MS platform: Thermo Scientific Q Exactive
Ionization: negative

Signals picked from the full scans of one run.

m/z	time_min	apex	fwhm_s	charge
272.099	9.18	2.3e5	17	-
246.066	9.18	1.7e5	15	-
276.044	9.18	1.5e5	15	-
293.176	9.18	1.3e5	21	-
389.129	9.18	9.3e4	11	-
307.048	9.18	7.0e4	11	-
339.200	9.18	6.3e4	8	-
297.244	9.18	5.9e4	44	-
358.113	9.18	5.8e4	11	-
429.121	9.18	5.3e4	7	-
190.109	9.18	5.2e4	11	-
312.038	9.18	5.0e4	8	-
248.024	9.18	4.8e4	11	-
289.080	9.18	4.7e4	10	-
358.048	9.18	4.4e4	13	-
161.045	9.18	4.3e4	33	-
326.111	9.18	4.2e4	11	-
126.056	9.20	5.0e4	41	-
421.227	9.20	4.8e4	13	-
125.036	9.20	4.6e4	28	-
203.030	9.20	4.3e4	25	-
173.957	9.20	3.6e4	27	-
114.936	9.23	6.5e4	7	-
215.129	9.23	4.4e4	14	-
120.057	9.23	3.6e4	28	-
342.016	9.25	6.6e4	13	-
228.205	9.25	4.7e4	88	-
96.985	9.25	3.9e4	28	-
88.998	9.25	3.8e4	31	-
180.038	9.25	3.7e4	13	-
332.145	9.27	1.9e5	32	1
328.070	9.27	8.0e4	13	-
149.061	9.27	3.6e4	24	-
145.041	9.27	3.6e4	20	-
143.065	9.30	3.4e4	16	-
190.026	9.32	3.3e4	23	-
222.937	9.35	5.0e4	41	-
141.071	9.39	1.5e5	11	-
131.043	9.39	7.3e4	10	-
157.098	9.39	5.9e4	11	-
220.945	9.39	3.7e4	19	-
246.981	9.42	1.6e5	68	-
246.898	9.42	5.8e4	16	-
206.950	9.42	4.1e4	20	-
228.932	9.44	2.1e5	23	-
270.943	9.44	1.2e5	68	-
136.892	9.44	9.1e4	28	-
268.925	9.44	3.9e4	17	-
286.891	9.44	3.7e4	10	-
322.968	9.44	3.5e4	13	-
134.895	9.47	2.8e5	20	-
294.904	9.47	7.4e4	17	-
256.996	9.47	5.5e4	19	-
334.896	9.47	5.2e4	14	-
310.935	9.47	4.8e4	27	-
222.915	9.47	4.2e4	13	-
280.957	9.47	4.1e4	14	-
272.922	9.47	3.7e4	13	-
159.086	9.47	3.5e4	27	-
144.975	9.47	3.4e4	17	-
240.965	9.49	3.8e4	13	-
162.960	9.51	2.9e5	73	-
204.913	9.51	6.3e4	24	-
244.906	9.51	4.2e4	70	-
190.051	9.51	3.7e4	18	-
182.923	9.51	3.3e4	17	-
87.045	9.54	3.2e5	38	-
140.964	9.54	1.7e5	13	-
352.946	9.54	3.9e4	66	-
213.015	9.54	3.9e4	26	-
130.070	9.56	2.4e5	6	1
219.078	9.56	1.0e5	16	-
122.022	9.56	7.8e4	35	-
130.104	9.58	3.7e5	13	-
131.138	9.58	3.0e5	10	-
227.202	9.58	2.0e5	213	-
143.071	9.58	1.5e5	176	-
174.056	9.58	5.0e4	13	-
192.088	9.58	4.8e4	8	-
188.046	9.61	2.3e5	14	-
169.098	9.61	2.3e5	8	-
276.044	9.61	1.7e5	14	-
268.122	9.61	1.3e5	14	-
109.041	9.61	9.6e4	148	-
235.072	9.61	7.3e4	21	-
343.173	9.61	7.2e4	7	-
87.020	9.61	4.9e4	34	-
421.227	9.61	4.2e4	17	-
261.182	9.63	3.9e5	11	1
377.123	9.63	3.2e5	11	1
252.083	9.63	2.2e5	14	-
253.217	9.63	1.6e5	182	-
228.065	9.63	1.5e5	14	-
317.102	9.63	1.0e5	10	-
323.157	9.63	9.8e4	10	-
246.028	9.63	9.5e4	18	-
318.055	9.63	8.2e4	15	-
250.112	9.63	8.1e4	10	-
265.148	9.63	7.9e4	20	-
317.140	9.63	6.4e4	10	-
365.167	9.63	6.1e4	10	-
429.121	9.63	5.5e4	7	-
89.926	9.63	4.8e4	15	-
358.047	9.63	4.7e4	18	-
228.039	9.63	4.6e4	7	-
134.024	9.63	4.6e4	23	-
137.028	9.63	4.5e4	18	-
319.097	9.63	3.9e4	10	-
288.077	9.65	3.4e5	17	-
214.070	9.65	2.6e5	15	-
272.099	9.65	1.9e5	18	-
204.055	9.65	1.4e5	17	-
448.197	9.65	8.6e4	8	-
389.129	9.65	8.5e4	10	-
190.043	9.65	8.3e4	11	-
359.150	9.65	8.2e4	8	-
114.936	9.65	6.7e4	24	-
147.946	9.65	5.9e4	27	-
299.138	9.65	5.6e4	8	-
126.020	9.65	5.0e4	11	-
78.919	9.65	4.4e4	18	-
127.997	9.65	4.3e4	57	-
271.228	9.65	4.2e4	18	-
267.233	9.65	4.2e4	28	-
334.086	9.65	3.7e4	6	-
138.988	9.68	1.1e5	13	-
129.993	9.68	5.9e4	13	-
220.945	9.68	4.9e4	38	-
165.056	9.68	4.7e4	23	-
248.024	9.68	4.5e4	8	-
135.050	9.68	3.7e4	15	-
130.109	9.70	2.1e5	17	-
246.066	9.70	1.7e5	20	-
169.087	9.70	1.2e5	239	-
294.094	9.70	9.3e4	15	-
180.926	9.70	8.6e4	57	-
136.863	9.70	7.9e4	20	-
342.016	9.70	5.5e4	18	-
115.921	9.70	5.4e4	17	-
307.048	9.70	5.3e4	14	-
160.935	9.70	4.5e4	15	-
129.894	9.70	4.3e4	15	-
254.221	9.70	3.4e4	33	-
130.143	9.70	3.4e4	17	-
131.042	9.72	2.8e5	16	-
140.964	9.72	1.5e5	11	-
128.072	9.72	9.8e4	44	-
103.004	9.72	5.6e4	51	-
130.182	9.72	5.1e4	11	-
289.080	9.72	4.5e4	15	-
418.326	9.72	4.4e4	30	-
169.051	9.72	3.4e4	14	-
190.026	9.72	3.4e4	16	-
130.071	9.75	2.5e5	18	-
133.050	9.75	1.2e5	35	-
328.069	9.75	5.9e4	13	-
130.116	9.75	4.4e4	13	-
141.070	9.77	1.7e5	27	-
130.066	9.77	1.3e5	14	-
286.974	9.77	8.3e4	63	-
155.071	9.77	4.8e4	24	-
246.898	9.77	4.3e4	31	-
370.080	9.77	4.0e4	11	-
97.030	9.77	3.7e4	113	-
257.240	9.77	3.3e4	31	-
181.009	9.79	3.7e5	100	-
204.971	9.79	2.8e5	73	-
223.020	9.79	1.7e5	38	-
141.092	9.79	6.0e4	8	-
115.007	9.79	4.7e4	66	-
207.945	9.79	4.6e4	46	-
262.929	9.79	4.1e4	23	-
177.092	9.79	3.4e4	109	-
149.047	9.82	1.5e5	6	-
143.991	9.82	1.3e5	64	-
101.981	9.82	5.9e4	43	-
213.015	9.82	4.6e4	30	-
122.968	9.82	3.6e4	44	-
158.939	9.84	9.2e4	18	-
294.904	9.84	5.7e4	43	-
156.965	9.84	3.9e4	31	-
301.121	9.87	6.5e4	13	-
268.925	9.87	4.1e4	40	-
206.950	9.87	3.7e4	42	-
147.986	9.91	2.0e5	14	-
140.963	9.91	1.7e5	20	-
328.985	9.91	4.9e4	38	-
203.023	9.94	1.8e5	69	-
143.021	9.94	1.1e5	178	-
158.989	9.94	4.9e4	36	-
231.050	9.94	4.5e4	20	-
208.000	9.94	4.1e4	19	-
92.975	9.94	4.0e4	82	-
359.973	9.94	3.6e4	16	-
263.013	9.94	3.6e4	71	-
134.047	9.96	3.8e5	127	-
233.022	9.96	2.4e5	21	-
319.077	9.96	1.5e5	17	-
188.036	9.96	1.4e5	23	-
100.040	9.96	9.6e4	30	-
294.001	9.96	7.8e4	19	-
222.012	9.96	5.5e4	23	-
336.012	9.96	3.9e4	16	-
306.033	9.98	5.7e4	19	-
149.043	10.01	1.2e5	21	-
232.026	10.01	7.4e4	34	-
126.020	10.01	6.9e4	21	-
270.040	10.01	6.1e4	21	-
244.032	10.01	5.3e4	17	-
290.056	10.01	5.2e4	20	-
149.041	10.01	4.9e4	24	-
326.001	10.01	4.3e4	20	-
272.922	10.01	3.5e4	39	-
312.050	10.01	3.5e4	17	-
147.987	10.03	1.5e5	20	-
71.014	10.03	1.2e5	208	-
206.002	10.03	1.1e5	20	-
236.971	10.03	1.1e5	48	-
324.006	10.03	1.0e5	20	-
202.029	10.03	8.8e4	33	-
235.974	10.03	7.6e4	33	-
256.996	10.03	7.3e4	30	-
220.996	10.03	6.0e4	31	-
222.915	10.03	4.1e4	27	-
346.026	10.03	3.4e4	20	-
234.976	10.06	3.3e5	60	-
115.004	10.06	1.7e5	10	-
144.030	10.06	1.1e5	37	-
264.023	10.06	4.6e4	17	-
322.968	10.06	3.5e4	27	-
105.989	10.08	3.9e5	135	-
123.989	10.08	1.2e5	42	-
283.029	10.08	4.8e4	30	-
179.035	10.08	4.5e4	11	-
129.056	10.10	3.8e5	449	-
148.102	10.10	1.5e5	21	-
299.006	10.10	6.5e4	31	-
280.957	10.10	4.1e4	39	-
136.863	10.10	3.6e4	6	-
236.992	10.10	3.5e4	29	-
130.034	10.13	5.3e4	43	-
130.105	10.13	4.1e4	11	-
141.070	10.15	1.4e5	11	-
240.965	10.15	4.9e4	36	-
159.015	10.17	6.1e4	30	-
223.025	10.17	3.7e4	6	-
132.982	10.20	2.8e5	22	-
174.105	10.20	2.5e5	9	-
254.171	10.20	1.5e5	7	-
297.157	10.20	1.2e5	7	-
129.020	10.20	1.0e5	10	-
199.098	10.20	1.0e5	10	-
132.030	10.20	8.6e4	11	-
380.164	10.20	6.7e4	7	-
361.157	10.20	5.1e4	9	-
146.046	10.20	3.3e4	7	-
90.971	10.22	2.9e5	16	-
221.951	10.22	2.3e5	10	-
188.939	10.22	1.8e5	47	-
144.976	10.22	1.1e5	22	-
142.996	10.22	1.0e5	23	-
201.113	10.22	9.8e4	9	-
134.061	10.22	9.7e4	10	-
261.944	10.22	7.8e4	9	-
96.960	10.22	6.1e4	9	-
156.121	10.22	4.8e4	7	-
133.014	10.22	4.2e4	26	-
184.968	10.22	3.6e4	24	-
116.035	10.25	1.6e5	10	-
100.986	10.25	1.2e5	24	-
221.067	10.25	1.2e5	7	-
237.092	10.25	8.8e4	7	-
94.030	10.25	8.6e4	27	-
105.019	10.25	8.2e4	14	-
182.057	10.25	7.4e4	6	-
108.029	10.25	6.5e4	13	-
185.082	10.25	5.6e4	97	-
109.030	10.25	4.8e4	9	-
215.093	10.25	4.5e4	10	-
159.041	10.25	4.5e4	6	-
152.072	10.25	4.1e4	9	-
182.010	10.25	3.9e4	7	-
154.966	10.25	3.9e4	6	-
281.039	10.25	3.5e4	9	-
327.916	10.25	3.5e4	10	-
278.065	10.25	3.3e4	10	-
112.937	10.25	3.3e4	9	-
171.066	10.27	2.0e5	9	-
127.077	10.27	1.2e5	12	-
114.934	10.27	1.2e5	13	-
108.022	10.27	1.1e5	9	-
147.986	10.27	9.9e4	14	-
72.993	10.27	9.4e4	46	-
224.057	10.27	8.4e4	7	-
171.041	10.27	8.2e4	6	-
272.884	10.27	6.8e4	17	-
343.072	10.27	5.9e4	6	-
259.057	10.27	5.9e4	6	-
218.044	10.27	5.7e4	7	-
139.043	10.27	5.6e4	9	-
192.911	10.27	4.7e4	24	-
217.108	10.27	4.4e4	9	-
192.061	10.27	4.2e4	6	-
200.068	10.27	4.1e4	7	-
315.114	10.27	4.0e4	6	-
143.916	10.27	3.9e4	24	-
117.929	10.29	2.5e5	14	-
348.140	10.29	2.0e5	9	-
99.926	10.29	1.6e5	13	-
115.921	10.29	6.0e4	10	-
118.927	10.29	6.0e4	12	-
135.030	10.29	4.5e4	19	-
287.065	10.29	4.3e4	7	-
158.939	10.29	4.2e4	20	-
173.082	10.32	1.8e5	10	-
160.089	10.32	7.1e4	9	-
189.077	10.32	4.7e4	14	-
283.142	10.32	3.4e4	7	-
240.155	10.32	3.4e4	6	-
148.101	10.34	1.2e5	19	-
182.989	10.34	5.4e4	26	-
147.987	10.37	5.7e4	6	-
166.062	10.37	5.2e4	11	-
140.964	10.37	4.9e4	10	-
94.952	10.37	3.8e4	10	-
136.892	10.39	2.6e5	14	-
235.073	10.39	1.5e5	10	-
135.895	10.39	8.8e4	13	-
122.072	10.39	6.2e4	9	-
95.010	10.39	6.1e4	27	-
180.926	10.39	4.3e4	7	-
132.900	10.39	3.6e4	12	-
313.120	10.41	2.4e5	10	1
260.007	10.44	4.5e4	37	-
124.007	10.46	3.0e5	7	-
236.953	10.46	9.2e4	30	-
201.077	10.46	3.8e4	26	-
281.108	10.49	1.5e5	13	-
421.079	10.49	6.7e4	17	-
162.056	10.49	5.9e4	17	-
249.981	10.49	5.2e4	10	-
250.982	10.49	4.0e4	14	-
285.055	10.49	3.7e4	30	-
251.097	10.49	3.4e4	14	-
586.179	10.51	3.3e5	10	1
181.064	10.51	2.5e5	16	1
399.097	10.51	1.9e5	10	1
356.029	10.51	1.5e5	11	-
789.235	10.51	1.3e5	10	1
278.044	10.51	1.0e5	20	-
441.082	10.51	9.9e4	13	-
145.014	10.51	9.3e4	14	-
279.992	10.51	4.9e4	11	-
236.002	10.51	4.8e4	10	-
236.024	10.51	4.7e4	19	-
238.025	10.53	2.9e5	17	1
354.032	10.53	1.6e5	10	-
107.050	10.53	1.4e5	19	-
276.055	10.53	1.4e5	13	-
235.954	10.53	1.3e5	26	-
134.061	10.53	1.2e5	14	-
608.161	10.53	7.8e4	16	1
468.100	10.53	6.9e4	13	-
218.023	10.53	6.6e4	23	-
86.025	10.53	6.2e4	106	-
117.035	10.53	5.9e4	14	-
116.080	10.53	5.4e4	87	-
216.043	10.53	5.2e4	11	-
148.041	10.53	5.2e4	50	-
133.053	10.53	4.4e4	11	-
417.061	10.53	3.9e4	8	-
358.025	10.53	3.7e4	11	-
136.077	10.53	3.7e4	11	-
465.126	10.53	3.3e4	16	-
278.001	10.56	1.1e5	19	-
208.935	10.56	5.9e4	20	-
156.005	10.60	4.2e4	71	-
140.963	10.63	7.7e4	40	-
284.052	10.65	3.1e5	31	-
196.994	10.65	1.5e5	67	-
344.073	10.65	9.5e4	30	-
427.087	10.65	9.3e4	21	-
96.960	10.65	3.9e4	13	-
366.055	10.65	3.5e4	24	-
308.013	10.68	1.6e5	28	-
242.041	10.68	1.3e5	37	-
245.043	10.68	1.1e5	9	-
324.045	10.68	5.5e4	21	-
420.105	10.68	5.1e4	14	-
130.135	10.70	1.7e5	10	-
95.010	10.70	7.0e4	38	-
91.030	10.75	3.9e4	26	-
130.040	10.77	1.8e5	23	-
94.951	10.77	7.1e4	40	-
379.091	10.80	7.0e4	14	-
159.066	10.80	6.2e4	24	-
220.179	10.82	3.3e4	91	-
76.970	10.84	3.7e5	43	-
96.977	10.84	1.7e5	74	-
198.954	10.84	6.5e4	71	-
